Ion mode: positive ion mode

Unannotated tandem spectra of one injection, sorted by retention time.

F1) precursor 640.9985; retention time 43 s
|ProductMz|I %|
|:-:|:-:|
|160.0607|19|
|231.8985|18|
|265.9774|19|
|300.8325|23|
|336.9386|20|
|389.9355|17|
|470.6728|17|
|491.0060|20|
|522.9903|17|
|640.9898|100|

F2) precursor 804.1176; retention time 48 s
|ProductMz|I %|
|:-:|:-:|
|180.0923|8|
|183.0987|100|
|184.1032|24|
|272.0083|8|
|342.0730|7|
|431.7115|7|
|444.2127|8|
|477.4917|8|
|644.0162|18|
|755.0786|10|

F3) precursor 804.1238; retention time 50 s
|ProductMz|I %|
|:-:|:-:|
|181.0812|12|
|183.0988|100|
|184.1031|13|
|352.0225|3|
|431.9544|3|
|437.9073|3|
|453.3684|3|
|503.2806|5|
|521.0824|3|
|644.0103|9|

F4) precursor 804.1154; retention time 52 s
|ProductMz|I %|
|:-:|:-:|
|181.0836|24|
|183.1009|100|
|184.1022|6|
|275.0560|4|
|289.8887|4|
|343.0008|4|
|468.9451|4|
|488.8116|4|
|644.0097|14|
|645.0227|4|

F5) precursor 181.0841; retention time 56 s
|ProductMz|I %|
|:-:|:-:|
|84.9600|3|
|95.0834|4|
|134.9440|7|
|140.1029|5|
|141.9543|4|
|171.0848|7|
|173.0060|5|
|177.9776|4|
|181.0858|100|

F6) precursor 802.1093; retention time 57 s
|ProductMz|I %|
|:-:|:-:|
|181.0814|56|
|183.0998|100|
|183.1523|6|
|184.1010|12|
|342.0764|6|
|442.9881|5|
|488.1379|5|
|621.4722|6|
|643.9646|6|
|644.0045|16|

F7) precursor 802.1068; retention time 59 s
|ProductMz|I %|
|:-:|:-:|
|180.1076|6|
|181.0836|100|
|182.0863|6|
|183.0997|50|
|184.1021|16|
|235.0447|6|
|320.0566|6|
|622.0200|7|
|644.0152|11|
|644.0836|7|

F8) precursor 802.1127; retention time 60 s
|ProductMz|I %|
|:-:|:-:|
|179.0650|10|
|181.0826|100|
|183.1004|58|
|303.0711|5|
|488.0871|6|
|491.8976|5|
|495.0645|5|
|504.7281|5|
|617.5616|5|
|644.0027|8|

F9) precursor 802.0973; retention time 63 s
|ProductMz|I %|
|:-:|:-:|
|181.0837|100|
|182.0860|15|
|183.1005|40|
|184.1060|11|
|337.9990|9|
|381.4310|8|
|405.8981|10|
|487.5057|8|
|570.0187|8|
|644.0072|38|

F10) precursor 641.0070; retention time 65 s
|ProductMz|I %|
|:-:|:-:|
|203.0525|52|
|295.1213|42|
|325.0114|42|
|395.4886|60|
|398.3384|57|
|469.5175|38|
|538.9915|42|
|586.7408|40|
|602.0173|100|
|641.0016|98|

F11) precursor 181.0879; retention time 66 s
|ProductMz|I %|
|:-:|:-:|
|84.9581|56|
|98.9729|94|
|115.0334|62|
|140.0225|74|
|141.9559|50|
|155.0303|88|
|167.0142|100|
|168.0346|65|

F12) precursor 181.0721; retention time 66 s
|ProductMz|I %|
|:-:|:-:|
|91.0516|57|
|117.0368|95|
|136.0469|89|
|141.9595|49|
|151.0083|89|
|153.0927|57|
|163.0646|57|
|168.0534|100|
|176.9806|49|
|177.9787|62|

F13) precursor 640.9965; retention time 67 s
|ProductMz|I %|
|:-:|:-:|
|227.9507|45|
|289.9422|45|
|364.9342|45|
|394.1057|86|
|425.1752|47|
|447.9434|47|
|454.9619|61|
|518.0137|100|
|602.3190|51|
|628.1378|51|

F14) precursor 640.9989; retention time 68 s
|ProductMz|I %|
|:-:|:-:|
|241.0772|87|
|247.9341|81|
|279.0383|81|
|285.0823|94|
|335.0120|71|
|347.0839|84|
|415.9783|74|
|425.0546|97|
|433.3099|84|
|482.9667|100|

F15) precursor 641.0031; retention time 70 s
|ProductMz|I %|
|:-:|:-:|
|207.0103|51|
|207.9521|33|
|314.9751|33|
|368.1252|49|
|453.8297|55|
|528.5879|34|
|544.5590|43|
|602.0222|96|
|639.4440|34|
|640.9994|100|

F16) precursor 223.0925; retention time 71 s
|ProductMz|I %|
|:-:|:-:|
|79.0531|9|
|85.0294|9|
|97.0311|7|
|137.9653|6|
|165.0900|8|
|183.0210|12|
|189.0386|11|
|195.0438|7|
|198.9556|7|
|223.0930|100|

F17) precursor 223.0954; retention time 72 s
|ProductMz|I %|
|:-:|:-:|
|217.0858|4|
|218.0161|6|
|219.0146|6|
|223.0935|100|

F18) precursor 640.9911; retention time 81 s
|ProductMz|I %|
|:-:|:-:|
|237.0333|66|
|315.0691|66|
|350.8948|100|
|438.8962|68|
|451.1078|68|
|464.9319|71|
|561.9778|76|
|602.0261|100|
|603.0294|68|
|622.0206|76|

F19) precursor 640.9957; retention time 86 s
|ProductMz|I %|
|:-:|:-:|
|261.0276|24|
|282.0689|26|
|375.8754|23|
|435.9800|23|
|455.9985|28|
|488.9938|32|
|541.9993|42|
|602.0154|100|
|622.0451|36|
|641.0052|51|

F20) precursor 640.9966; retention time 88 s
|ProductMz|I %|
|:-:|:-:|
|165.9420|28|
|291.1887|24|
|313.2936|27|
|365.0817|27|
|423.4274|35|
|435.9003|32|
|524.0165|26|
|538.0171|36|
|602.0196|64|
|641.0032|100|

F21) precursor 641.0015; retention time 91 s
|ProductMz|I %|
|:-:|:-:|
|216.0517|27|
|314.0027|27|
|357.9135|23|
|478.1007|34|
|506.0063|26|
|519.1255|22|
|582.0410|30|
|602.0225|81|
|603.0200|33|
|640.9988|100|

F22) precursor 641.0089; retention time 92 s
|ProductMz|I %|
|:-:|:-:|
|257.0645|73|
|337.0733|84|
|421.8937|70|
|428.7973|73|
|452.8910|81|
|515.0257|97|
|520.4998|78|
|540.0025|76|
|542.0438|68|
|543.0146|100|

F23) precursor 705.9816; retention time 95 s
|ProductMz|I %|
|:-:|:-:|
|287.8940|6|
|317.8822|8|
|318.9589|8|
|384.0155|7|
|550.4883|7|
|573.0598|8|
|641.0109|6|
|644.0100|100|
|645.0242|14|
|657.9880|6|

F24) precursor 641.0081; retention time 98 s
|ProductMz|I %|
|:-:|:-:|
|311.9676|24|
|371.0203|31|
|408.6752|31|
|433.3689|26|
|456.0139|33|
|476.9832|24|
|521.9344|30|
|522.0032|28|
|545.3156|33|
|641.0174|100|

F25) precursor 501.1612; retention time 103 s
|ProductMz|I %|
|:-:|:-:|
|292.0150|12|
|295.0051|7|
|325.1230|6|
|356.0591|6|
|380.0218|7|
|412.0663|9|
|455.0120|7|
|482.0868|8|
|499.1361|8|
|501.1599|100|

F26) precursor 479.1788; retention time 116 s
|ProductMz|I %|
|:-:|:-:|
|167.0724|18|
|185.0799|100|
|192.0806|17|
|194.0626|63|
|197.0798|35|
|198.0789|15|
|209.0823|40|
|219.0999|16|
|251.0972|16|
|281.1027|21|

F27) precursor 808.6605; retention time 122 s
|ProductMz|I %|
|:-:|:-:|
|185.0775|20|
|403.1164|16|
|445.0984|12|
|498.1504|100|
|498.6507|76|
|499.1395|15|
|500.1610|12|
|501.1562|16|
|517.1249|22|
|517.1612|16|

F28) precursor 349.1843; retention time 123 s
|ProductMz|I %|
|:-:|:-:|
|125.0596|1|
|153.0596|2|
|185.0788|11|
|186.0876|1|
|277.0054|1|
|278.6973|1|
|284.0133|1|
|302.0772|1|
|340.0132|2|
|349.1837|100|

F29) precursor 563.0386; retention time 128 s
|ProductMz|I %|
|:-:|:-:|
|219.0173|7|
|267.1422|7|
|271.0331|12|
|293.0163|100|
|293.1248|7|
|294.0159|22|
|295.0069|10|
|311.0138|9|
|316.0929|6|
|474.5088|7|

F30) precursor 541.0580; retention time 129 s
|ProductMz|I %|
|:-:|:-:|
|156.0139|44|
|167.0756|7|
|252.1281|5|
|269.1410|12|
|271.0323|100|
|272.0343|15|
|273.0224|19|
|274.0287|7|
|283.1536|8|
|389.0498|5|

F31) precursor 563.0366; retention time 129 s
|ProductMz|I %|
|:-:|:-:|
|137.0615|4|
|251.0823|5|
|261.0558|4|
|271.0378|8|
|293.0140|100|
|294.0166|17|
|295.0144|10|
|295.1603|5|
|311.0236|10|
|365.1706|4|

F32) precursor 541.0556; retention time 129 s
|ProductMz|I %|
|:-:|:-:|
|108.0416|6|
|156.0107|33|
|265.1433|5|
|269.1375|8|
|271.0331|100|
|272.0284|14|
|272.0799|3|
|273.0311|5|
|465.0725|3|
|503.1606|4|

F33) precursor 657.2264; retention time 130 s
|ProductMz|I %|
|:-:|:-:|
|121.0587|8|
|156.0153|26|
|157.0136|10|
|236.1074|7|
|260.8442|8|
|271.0323|100|
|273.0234|8|
|303.0853|8|
|343.1595|7|
|385.1830|14|

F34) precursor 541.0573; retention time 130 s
|ProductMz|I %|
|:-:|:-:|
|108.0436|5|
|156.0109|49|
|267.1632|5|
|269.1208|8|
|271.0319|100|
|272.0389|13|
|273.0355|10|
|281.1501|4|
|341.1294|5|
|431.1575|4|

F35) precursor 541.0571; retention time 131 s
|ProductMz|I %|
|:-:|:-:|
|151.0793|4|
|156.0105|29|
|157.0152|5|
|269.1367|5|
|271.0319|100|
|272.0366|6|
|273.0315|10|
|279.1279|7|
|281.1380|5|
|283.1523|9|

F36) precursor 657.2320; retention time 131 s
|ProductMz|I %|
|:-:|:-:|
|113.0613|7|
|156.0114|46|
|207.1385|20|
|271.0332|100|
|271.0763|8|
|272.0319|16|
|273.0257|16|
|409.1797|8|
|465.2535|7|
|655.0889|7|

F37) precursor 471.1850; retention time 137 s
|ProductMz|I %|
|:-:|:-:|
|128.9806|4|
|185.0289|4|
|219.0629|6|
|234.0835|15|
|278.9415|3|
|364.0560|3|
|393.6589|3|
|440.1678|6|
|469.1787|6|
|471.1841|100|

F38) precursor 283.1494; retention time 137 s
|ProductMz|I %|
|:-:|:-:|
|158.0634|6|
|203.1071|7|
|215.1486|7|
|225.1090|8|
|239.0802|8|
|253.0813|7|
|265.1409|25|
|268.0697|6|
|281.1372|20|
|283.1522|100|

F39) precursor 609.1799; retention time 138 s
|ProductMz|I %|
|:-:|:-:|
|181.0513|9|
|283.1506|13|
|315.1472|10|
|413.1737|11|
|414.0811|10|
|475.9902|10|
|546.6082|9|
|606.2294|14|
|607.2247|10|
|609.1786|100|

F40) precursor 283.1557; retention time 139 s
|ProductMz|I %|
|:-:|:-:|
|85.0990|48|
|159.0474|54|
|180.0427|51|
|206.0702|81|
|209.0727|51|
|249.1175|63|
|251.0878|63|
|260.0896|81|
|265.1354|100|
|281.1342|67|

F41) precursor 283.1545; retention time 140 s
|ProductMz|I %|
|:-:|:-:|
|115.0369|32|
|123.0789|27|
|158.9962|27|
|166.9769|29|
|173.1345|29|
|219.0668|27|
|247.1367|33|
|251.0884|79|
|265.1461|100|
|281.1468|70|

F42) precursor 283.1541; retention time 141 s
|ProductMz|I %|
|:-:|:-:|
|129.0683|7|
|142.0622|8|
|176.0570|10|
|181.0285|9|
|247.1308|13|
|251.0938|14|
|265.1418|23|
|266.1454|12|
|281.1205|8|
|283.1555|100|

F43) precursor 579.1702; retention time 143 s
|ProductMz|I %|
|:-:|:-:|
|281.1372|25|
|290.0939|10|
|310.0493|13|
|396.8122|12|
|401.1614|23|
|454.1661|10|
|457.2242|10|
|464.1001|10|
|481.1570|10|
|579.1687|100|

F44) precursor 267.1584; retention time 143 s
|ProductMz|I %|
|:-:|:-:|
|90.0644|3|
|158.1132|5|
|162.0984|3|
|207.1004|4|
|207.9840|3|
|243.0882|3|
|249.1390|7|
|250.1016|3|
|265.1444|3|
|267.1565|100|

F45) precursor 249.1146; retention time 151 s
|ProductMz|I %|
|:-:|:-:|
|139.0503|11|
|157.0578|10|
|162.1021|9|
|163.0299|9|
|169.0688|14|
|194.1288|11|
|204.0757|9|
|224.9676|9|
|234.0863|8|
|249.1140|100|

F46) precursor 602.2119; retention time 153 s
|ProductMz|I %|
|:-:|:-:|
|192.0720|10|
|205.0834|10|
|219.0995|11|
|249.1134|100|
|250.1141|17|
|267.1230|31|
|321.1339|9|
|479.1870|9|
|521.2192|9|
|602.2080|58|

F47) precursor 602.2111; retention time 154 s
|ProductMz|I %|
|:-:|:-:|
|123.0431|15|
|181.0718|15|
|249.1133|100|
|250.1160|38|
|267.1254|44|
|456.1421|15|
|477.1416|16|
|498.0782|14|
|521.1857|26|
|602.2100|96|

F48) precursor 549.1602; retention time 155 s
|ProductMz|I %|
|:-:|:-:|
|181.0500|11|
|219.0948|9|
|269.1573|8|
|286.0642|7|
|307.1514|9|
|399.0775|6|
|445.1201|6|
|468.1785|8|
|510.0689|6|
|549.1561|100|

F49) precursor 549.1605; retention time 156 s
|ProductMz|I %|
|:-:|:-:|
|153.0495|10|
|203.0563|10|
|206.0481|10|
|267.1550|24|
|305.1366|15|
|307.1547|12|
|323.1462|15|
|537.6774|11|
|547.2476|19|
|549.1561|100|

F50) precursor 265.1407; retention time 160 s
|ProductMz|I %|
|:-:|:-:|
|123.0721|8|
|127.0752|9|
|170.0598|9|
|178.0867|9|
|185.0577|10|
|193.0831|9|
|209.0092|8|
|231.0152|8|
|237.0476|8|
|265.1423|100|

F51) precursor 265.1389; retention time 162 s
|ProductMz|I %|
|:-:|:-:|
|131.0377|10|
|135.0806|9|
|159.0805|9|
|163.0722|12|
|173.0000|9|
|191.9319|9|
|208.0293|8|
|249.1440|25|
|251.0801|9|
|265.1406|100|

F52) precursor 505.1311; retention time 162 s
|ProductMz|I %|
|:-:|:-:|
|81.0308|7|
|133.0971|7|
|153.0886|6|
|181.0501|18|
|191.1515|16|
|209.1543|16|
|249.1161|7|
|267.1654|8|
|471.3183|6|
|505.1347|100|

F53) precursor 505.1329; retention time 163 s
|ProductMz|I %|
|:-:|:-:|
|133.1003|35|
|137.0950|15|
|181.0531|9|
|191.1435|34|
|192.1449|8|
|209.1551|42|
|210.1551|6|
|267.1531|16|
|371.2209|5|
|505.1348|100|

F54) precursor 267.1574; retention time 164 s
|ProductMz|I %|
|:-:|:-:|
|128.0638|1|
|159.0811|2|
|173.1348|1|
|174.9907|1|
|175.0870|1|
|203.0693|1|
|231.1398|1|
|249.1129|14|
|255.0511|1|
|267.1578|100|

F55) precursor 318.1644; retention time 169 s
|ProductMz|I %|
|:-:|:-:|
|181.0514|13|
|183.0556|9|
|199.1481|9|
|220.0440|9|
|223.9623|11|
|227.0656|10|
|243.0405|9|
|247.1039|15|
|283.1533|10|
|318.1662|100|

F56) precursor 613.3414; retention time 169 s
|ProductMz|I %|
|:-:|:-:|
|181.0474|5|
|208.0633|3|
|249.1071|4|
|263.0784|3|
|291.1447|4|
|307.1548|7|
|321.1033|5|
|367.2185|4|
|541.1619|4|
|613.3400|100|

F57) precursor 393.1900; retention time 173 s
|ProductMz|I %|
|:-:|:-:|
|158.9912|5|
|192.1408|3|
|203.1691|3|
|286.0832|4|
|293.0975|4|
|302.0858|3|
|333.1176|4|
|335.0055|4|
|391.1528|7|
|393.1888|100|

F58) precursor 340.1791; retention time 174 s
|ProductMz|I %|
|:-:|:-:|
|95.0472|6|
|157.1033|7|
|165.0562|7|
|181.0364|7|
|195.1028|8|
|232.9271|8|
|258.0873|7|
|311.1689|8|
|338.1647|11|
|340.1771|100|

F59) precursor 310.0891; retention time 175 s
|ProductMz|I %|
|:-:|:-:|
|99.0396|20|
|165.0834|22|
|187.0209|18|
|198.0503|17|
|202.0404|15|
|219.0536|17|
|262.1119|16|
|263.0841|32|
|308.1536|54|
|310.0907|100|

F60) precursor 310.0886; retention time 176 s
|ProductMz|I %|
|:-:|:-:|
|110.9755|42|
|119.0848|48|
|183.0339|39|
|219.0560|35|
|225.1053|35|
|227.0276|35|
|227.0612|62|
|245.0001|39|
|267.2449|35|
|308.1583|100|

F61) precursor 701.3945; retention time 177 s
|ProductMz|I %|
|:-:|:-:|
|135.1121|4|
|245.0766|4|
|325.1989|4|
|341.0681|5|
|392.1875|9|
|396.2052|5|
|407.2085|5|
|445.1885|4|
|644.0077|17|
|701.3940|100|

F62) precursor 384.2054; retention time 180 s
|ProductMz|I %|
|:-:|:-:|
|205.1326|7|
|221.0884|6|
|234.0813|5|
|255.0281|7|
|262.7534|6|
|263.0835|8|
|381.6958|11|
|382.1928|9|
|382.6935|11|
|384.2074|100|

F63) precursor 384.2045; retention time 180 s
|ProductMz|I %|
|:-:|:-:|
|89.0613|4|
|90.0658|3|
|187.0910|5|
|205.1305|4|
|210.1098|3|
|263.0724|3|
|360.2034|4|
|382.1975|7|
|382.2395|5|
|384.2042|100|

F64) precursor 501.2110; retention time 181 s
|ProductMz|I %|
|:-:|:-:|
|181.0487|5|
|193.0831|5|
|209.1637|6|
|252.0263|5|
|319.2197|6|
|343.1357|6|
|498.2757|10|
|499.1657|6|
|499.2043|5|
|501.2106|100|

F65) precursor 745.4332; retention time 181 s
|ProductMz|I %|
|:-:|:-:|
|207.0728|81|
|250.1837|100|
|253.1326|81|
|265.0936|89|
|284.0712|86|
|297.0738|83|
|365.1837|92|
|540.0101|94|
|541.6013|83|
|542.5892|92|

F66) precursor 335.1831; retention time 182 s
|ProductMz|I %|
|:-:|:-:|
|109.0247|8|
|143.1185|9|
|146.0936|11|
|233.0921|10|
|263.1379|12|
|266.0312|9|
|304.1643|11|
|333.1120|16|
|333.1718|17|
|335.1844|100|

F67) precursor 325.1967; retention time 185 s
|ProductMz|I %|
|:-:|:-:|
|111.0391|5|
|131.0505|5|
|135.1608|5|
|139.0822|5|
|181.0451|6|
|221.0391|5|
|301.0734|7|
|323.1474|10|
|323.1866|17|
|325.1980|100|

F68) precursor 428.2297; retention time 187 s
|ProductMz|I %|
|:-:|:-:|
|111.0415|6|
|133.0843|7|
|181.0496|7|
|189.1004|8|
|207.1362|8|
|232.0737|6|
|290.1341|11|
|391.2261|7|
|412.2721|8|
|428.2312|100|

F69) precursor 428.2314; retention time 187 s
|ProductMz|I %|
|:-:|:-:|
|115.0494|9|
|144.0799|13|
|188.1070|10|
|251.1179|8|
|278.1053|8|
|357.1362|10|
|373.2223|11|
|426.1755|9|
|426.2264|9|
|428.2303|100|

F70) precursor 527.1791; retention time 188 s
|ProductMz|I %|
|:-:|:-:|
|140.0486|8|
|170.0554|7|
|181.0490|100|
|183.0627|11|
|185.0821|38|
|223.1311|10|
|343.1095|16|
|488.2047|9|
|524.3010|8|
|525.1821|11|

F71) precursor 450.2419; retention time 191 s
|ProductMz|I %|
|:-:|:-:|
|89.0582|14|
|123.1140|9|
|133.0603|9|
|249.1375|8|
|285.2186|9|
|319.1747|9|
|404.0569|9|
|404.1368|9|
|448.2279|9|
|450.2421|100|

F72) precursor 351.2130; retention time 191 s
|ProductMz|I %|
|:-:|:-:|
|181.0491|5|
|235.1000|7|
|332.1015|7|
|333.2255|4|
|341.1072|20|
|349.0021|5|
|349.1360|5|
|349.1665|11|
|349.1998|15|
|351.2148|100|

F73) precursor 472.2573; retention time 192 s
|ProductMz|I %|
|:-:|:-:|
|166.0914|5|
|175.0797|5|
|210.1143|5|
|229.0865|5|
|251.0785|7|
|369.1624|8|
|386.1870|5|
|469.2413|12|
|469.7484|20|
|472.2588|100|

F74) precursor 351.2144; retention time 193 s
|ProductMz|I %|
|:-:|:-:|
|84.0517|4|
|236.9713|4|
|269.7611|7|
|293.1706|6|
|300.0149|4|
|333.2103|5|
|349.0003|4|
|349.1697|10|
|349.1954|10|
|351.2160|100|

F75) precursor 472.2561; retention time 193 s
|ProductMz|I %|
|:-:|:-:|
|133.0861|15|
|188.1048|14|
|265.1265|8|
|351.1547|7|
|387.1245|11|
|403.0945|7|
|469.7617|12|
|470.2800|10|
|470.7271|9|
|472.2593|100|

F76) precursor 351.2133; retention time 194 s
|ProductMz|I %|
|:-:|:-:|
|101.0596|14|
|161.0964|8|
|189.1176|8|
|224.0666|8|
|235.0916|17|
|236.1002|13|
|326.1724|8|
|349.1664|18|
|349.1989|31|
|351.2118|100|

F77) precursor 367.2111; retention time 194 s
|ProductMz|I %|
|:-:|:-:|
|125.0958|14|
|222.0560|8|
|251.1267|19|
|252.1268|13|
|287.1155|7|
|309.1718|18|
|328.0169|9|
|349.1915|11|
|365.1935|49|
|367.2068|100|

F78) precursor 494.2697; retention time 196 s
|ProductMz|I %|
|:-:|:-:|
|89.0628|7|
|188.1022|12|
|254.1341|5|
|449.0806|4|
|477.8401|4|
|483.2994|5|
|483.7845|7|
|491.2590|9|
|492.2609|5|
|494.2697|100|

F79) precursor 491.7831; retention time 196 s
|ProductMz|I %|
|:-:|:-:|
|213.0499|66|
|221.1421|61|
|227.0995|70|
|247.0942|75|
|254.1468|64|
|269.0366|89|
|323.1549|77|
|457.2493|59|
|472.1149|59|
|491.7808|100|

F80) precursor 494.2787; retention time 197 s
|ProductMz|I %|
|:-:|:-:|
|85.0587|9|
|89.0628|8|
|102.0671|9|
|155.0985|9|
|188.0998|8|
|193.0860|12|
|438.5309|9|
|491.2690|20|
|492.2660|15|
|494.2719|100|

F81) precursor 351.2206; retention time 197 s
|ProductMz|I %|
|:-:|:-:|
|123.0389|33|
|179.0404|40|
|218.1004|34|
|231.0431|51|
|233.0735|43|
|251.0798|46|
|251.1160|32|
|254.9455|33|
|294.0934|38|
|349.2050|100|

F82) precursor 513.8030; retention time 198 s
|ProductMz|I %|
|:-:|:-:|
|99.0817|91|
|210.1189|97|
|212.1614|82|
|221.0369|82|
|259.0978|85|
|282.9839|82|
|347.9786|100|
|358.1217|94|
|492.1269|85|
|511.2411|85|

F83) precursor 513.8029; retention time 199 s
|ProductMz|I %|
|:-:|:-:|
|144.0160|53|
|161.1047|53|
|207.1004|100|
|250.1189|59|
|268.0571|69|
|386.1035|57|
|392.2533|51|
|411.6538|69|
|477.2675|55|
|511.2307|88|

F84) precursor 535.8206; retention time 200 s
|ProductMz|I %|
|:-:|:-:|
|148.0831|100|
|235.0255|93|
|237.0840|72|
|274.1149|83|
|291.0651|72|
|390.0772|72|
|449.2199|74|
|527.3097|98|
|527.8015|74|
|533.2006|96|

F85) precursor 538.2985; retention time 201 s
|ProductMz|I %|
|:-:|:-:|
|184.0708|6|
|188.1095|4|
|218.1119|5|
|359.2008|5|
|445.0835|6|
|527.3050|8|
|535.2853|10|
|535.3209|7|
|536.2864|9|
|538.2947|100|

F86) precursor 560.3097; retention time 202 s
|ProductMz|I %|
|:-:|:-:|
|144.0876|9|
|166.0896|8|
|304.1564|11|
|335.1891|10|
|387.1618|10|
|391.0110|9|
|421.1385|9|
|450.1208|8|
|557.2982|22|
|560.3046|100|

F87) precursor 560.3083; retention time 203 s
|ProductMz|I %|
|:-:|:-:|
|311.0966|11|
|320.1841|7|
|343.6514|6|
|419.2314|6|
|465.1216|8|
|524.1131|8|
|549.3198|8|
|557.3069|8|
|557.8060|11|
|560.3104|100|

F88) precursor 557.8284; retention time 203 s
|ProductMz|I %|
|:-:|:-:|
|160.0568|85|
|244.0410|68|
|251.1053|70|
|303.1138|70|
|371.1964|68|
|415.9892|66|
|423.1964|64|
|549.3134|66|
|555.2526|100|
|555.3391|64|

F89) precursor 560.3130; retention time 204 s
|ProductMz|I %|
|:-:|:-:|
|125.0972|11|
|133.0892|19|
|155.0982|10|
|175.1066|9|
|264.8642|13|
|271.0693|10|
|387.1567|11|
|468.1721|12|
|550.6836|10|
|560.3076|100|

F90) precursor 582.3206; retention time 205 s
|ProductMz|I %|
|:-:|:-:|
|184.0739|24|
|243.1211|8|
|250.1765|7|
|267.0627|8|
|479.6788|8|
|558.0079|9|
|579.3665|11|
|579.8206|13|
|580.3399|11|
|582.3205|100|

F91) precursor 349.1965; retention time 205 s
|ProductMz|I %|
|:-:|:-:|
|99.0614|7|
|123.0829|6|
|182.0807|6|
|183.1198|7|
|231.0208|8|
|252.0929|9|
|287.0321|6|
|347.1769|8|
|347.2208|8|
|349.1987|100|

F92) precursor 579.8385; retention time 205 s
|ProductMz|I %|
|:-:|:-:|
|86.0947|59|
|154.0615|56|
|175.0809|78|
|184.0680|71|
|289.1513|51|
|336.1003|51|
|357.1355|52|
|366.1866|52|
|523.2972|100|
|571.3181|57|

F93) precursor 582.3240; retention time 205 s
|ProductMz|I %|
|:-:|:-:|
|184.0727|11|
|221.1400|15|
|252.9983|8|
|320.1663|6|
|331.1241|6|
|386.0841|6|
|393.1175|8|
|579.3132|13|
|579.8364|6|
|582.3253|100|

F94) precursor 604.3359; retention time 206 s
|ProductMz|I %|
|:-:|:-:|
|188.1049|7|
|209.0215|7|
|335.1588|7|
|376.2037|7|
|407.1960|7|
|504.2841|9|
|588.7490|7|
|602.1899|7|
|602.3327|12|
|604.3361|100|

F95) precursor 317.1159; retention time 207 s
|ProductMz|I %|
|:-:|:-:|
|98.9753|11|
|107.0480|72|
|147.0807|13|
|183.0003|12|
|185.0393|39|
|219.0192|13|
|251.0907|24|
|260.1022|17|
|309.0587|11|
|317.1164|100|

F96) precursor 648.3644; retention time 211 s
|ProductMz|I %|
|:-:|:-:|
|210.1133|9|
|267.1604|9|
|472.1253|11|
|588.2007|10|
|612.3093|11|
|645.0201|27|
|645.8862|15|
|646.1171|9|
|646.3904|10|
|648.3637|100|

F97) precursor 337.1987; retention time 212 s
|ProductMz|I %|
|:-:|:-:|
|123.0866|9|
|132.9594|6|
|141.0226|6|
|219.1035|12|
|265.0818|6|
|273.1752|8|
|335.1518|9|
|335.1824|23|
|335.2243|11|
|337.1998|100|

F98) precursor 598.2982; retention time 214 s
|ProductMz|I %|
|:-:|:-:|
|125.0010|9|
|155.1116|9|
|184.0746|100|
|321.1740|7|
|387.1161|11|
|586.8098|7|
|595.3389|14|
|595.3693|12|
|596.3346|23|
|598.2991|86|

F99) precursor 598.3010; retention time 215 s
|ProductMz|I %|
|:-:|:-:|
|133.0781|16|
|184.0749|99|
|233.1364|12|
|251.1013|7|
|314.1361|7|
|543.3028|9|
|543.9801|8|
|595.3425|18|
|596.3488|13|
|598.3018|100|

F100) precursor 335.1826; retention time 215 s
|ProductMz|I %|
|:-:|:-:|
|80.9489|10|
|135.0480|8|
|177.0949|8|
|218.9845|8|
|241.9499|10|
|263.1472|15|
|291.1572|9|
|302.9967|9|
|333.1589|14|
|335.1848|100|

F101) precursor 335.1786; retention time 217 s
|ProductMz|I %|
|:-:|:-:|
|134.0961|6|
|147.0813|7|
|248.9598|7|
|259.1434|8|
|260.1393|8|
|275.2029|7|
|290.9594|7|
|293.0985|9|
|333.1669|7|
|335.1813|100|

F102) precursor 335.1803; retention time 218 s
|ProductMz|I %|
|:-:|:-:|
|190.1314|4|
|193.0876|4|
|199.0979|3|
|233.0847|4|
|285.1437|4|
|293.0836|3|
|297.1046|4|
|297.1554|3|
|333.1952|5|
|335.1828|100|

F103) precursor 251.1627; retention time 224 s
|ProductMz|I %|
|:-:|:-:|
|111.0750|5|
|125.0936|5|
|131.0713|5|
|202.0951|5|
|208.9454|5|
|209.0815|4|
|213.0367|6|
|237.9764|8|
|243.0556|6|
|251.1629|100|

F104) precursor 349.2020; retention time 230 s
|ProductMz|I %|
|:-:|:-:|
|175.0832|10|
|231.1763|8|
|247.9227|7|
|250.9782|10|
|267.1088|9|
|301.0135|7|
|305.1633|7|
|347.1841|13|
|347.2113|10|
|349.2028|100|

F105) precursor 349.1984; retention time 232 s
|ProductMz|I %|
|:-:|:-:|
|98.9769|8|
|100.9426|8|
|167.1071|9|
|173.1321|8|
|208.0995|9|
|210.0511|9|
|217.0744|10|
|223.1349|10|
|302.0711|9|
|349.2000|100|

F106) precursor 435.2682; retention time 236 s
|ProductMz|I %|
|:-:|:-:|
|178.8979|7|
|234.9638|10|
|319.1631|11|
|335.1764|9|
|366.9306|8|
|377.2369|9|
|391.0290|8|
|433.2159|20|
|433.2560|18|
|435.2701|100|

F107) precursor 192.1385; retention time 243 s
|ProductMz|I %|
|:-:|:-:|
|100.0744|2|
|107.0451|1|
|119.0482|26|
|120.0523|2|
|136.0476|2|
|161.0217|1|
|181.0236|1|
|182.0785|2|
|185.9670|1|
|192.1401|100|

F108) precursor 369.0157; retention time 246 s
|ProductMz|I %|
|:-:|:-:|
|111.0865|92|
|203.0256|100|
|245.9358|77|
|287.2047|90|
|327.9992|85|
|330.0018|79|
|337.9863|87|
|349.2105|87|
|367.1416|82|
|367.2785|87|

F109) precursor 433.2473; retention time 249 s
|ProductMz|I %|
|:-:|:-:|
|135.0774|16|
|189.1110|15|
|227.1310|81|
|245.1387|100|
|286.0345|14|
|397.2089|12|
|415.2311|66|
|417.2400|17|
|431.2089|15|
|433.2537|28|

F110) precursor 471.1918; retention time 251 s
|ProductMz|I %|
|:-:|:-:|
|209.0423|9|
|233.1187|10|
|245.0692|40|
|259.0889|9|
|263.0866|20|
|266.0443|11|
|301.0963|15|
|395.0253|12|
|469.2500|15|
|471.1888|100|

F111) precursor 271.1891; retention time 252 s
|ProductMz|I %|
|:-:|:-:|
|97.1051|13|
|116.0281|11|
|157.0554|8|
|189.0481|6|
|190.0916|11|
|223.0441|7|
|243.0519|9|
|244.0933|7|
|245.0738|7|
|271.1917|100|

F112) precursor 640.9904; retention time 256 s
|ProductMz|I %|
|:-:|:-:|
|170.0753|54|
|193.1615|78|
|207.1113|100|
|286.1035|59|
|301.1032|68|
|545.0848|56|
|559.8706|64|
|601.9993|85|
|638.3995|61|
|638.5532|73|

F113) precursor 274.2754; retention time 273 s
|ProductMz|I %|
|:-:|:-:|
|81.0697|8|
|111.0772|6|
|136.0626|6|
|159.0677|7|
|183.1055|9|
|205.0851|6|
|222.0526|10|
|255.0038|7|
|263.0827|11|
|274.2714|100|

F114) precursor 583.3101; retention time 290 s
|ProductMz|I %|
|:-:|:-:|
|89.0601|9|
|101.0609|9|
|183.0307|10|
|227.1278|16|
|359.0455|9|
|394.1391|12|
|403.2882|11|
|576.3420|11|
|581.3234|14|
|583.3147|100|

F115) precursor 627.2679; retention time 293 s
|ProductMz|I %|
|:-:|:-:|
|213.1149|15|
|249.0583|10|
|301.0987|10|
|310.9484|8|
|542.0042|13|
|623.0243|9|
|624.0379|100|
|625.0367|23|
|625.3528|9|
|627.2676|31|

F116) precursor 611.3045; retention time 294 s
|ProductMz|I %|
|:-:|:-:|
|127.1114|10|
|142.0977|10|
|213.1157|8|
|307.1793|10|
|423.1957|9|
|470.0718|8|
|525.3208|10|
|550.3074|9|
|609.3514|17|
|611.3124|100|

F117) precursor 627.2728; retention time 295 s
|ProductMz|I %|
|:-:|:-:|
|173.1153|14|
|245.0675|13|
|292.9384|14|
|457.1727|14|
|542.9990|14|
|622.0583|14|
|623.9733|21|
|624.0352|100|
|625.0333|19|
|627.2651|62|

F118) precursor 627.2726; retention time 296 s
|ProductMz|I %|
|:-:|:-:|
|227.1344|12|
|239.1214|12|
|331.9615|12|
|393.9726|12|
|439.1575|13|
|624.0352|100|
|624.3045|14|
|625.0292|12|
|625.3423|20|
|627.2684|22|
